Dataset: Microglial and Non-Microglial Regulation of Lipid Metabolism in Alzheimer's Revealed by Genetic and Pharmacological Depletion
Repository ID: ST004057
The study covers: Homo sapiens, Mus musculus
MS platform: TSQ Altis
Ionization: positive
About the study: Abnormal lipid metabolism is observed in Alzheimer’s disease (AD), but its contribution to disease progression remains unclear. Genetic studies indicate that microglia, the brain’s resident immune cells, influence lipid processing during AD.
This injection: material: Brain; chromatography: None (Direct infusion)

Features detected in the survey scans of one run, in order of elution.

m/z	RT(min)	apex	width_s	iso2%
624.4	0.96	2.7e5	266	-
859.9	0.96	2.7e5	246	-
950.9	0.96	2.6e5	246	-
895.2	0.96	2.6e5	249	-
958.0	0.96	2.3e5	247	-
979.9	0.96	1.9e5	248	-
904.4	0.97	3.0e5	256	-
690.0	0.97	3.0e5	4	-
912.5	0.97	2.9e5	258	-
939.7	0.97	2.8e5	252	-
971.4	0.97	2.8e5	253	-
541.3	0.97	2.8e5	7	-
960.9	0.97	2.2e5	245	-
976.9	0.97	2.0e5	249	-
641.9	0.98	2.7e5	253	-
983.5	0.98	2.7e5	246	-
986.5	0.98	2.7e5	247	-
697.0	0.98	2.7e5	255	-
873.1	0.98	2.6e5	250	-
985.3	0.98	2.0e5	245	-
610.6	0.98	1.9e5	245	-
642.4	0.99	2.9e5	266	-
928.7	0.99	2.9e5	254	-
962.7	0.99	2.9e5	250	-
970.9	0.99	2.9e5	244	-
852.9	0.99	2.9e5	244	-
919.4	0.99	2.8e5	263	-
949.5	0.99	2.7e5	258	-
667.9	0.99	2.7e5	246	-
966.0	0.99	2.7e5	248	-
927.1	0.99	2.7e5	250	-
907.9	0.99	2.6e5	250	-
520.2	0.99	2.6e5	7	-
968.9	0.99	2.6e5	250	-
623.4	0.99	2.4e5	266	-
988.7	0.99	2.4e5	274	-
968.0	0.99	2.3e5	246	-
956.7	0.99	2.1e5	248	-
688.2	1.00	3.0e5	253	-
674.9	1.00	2.6e5	249	-
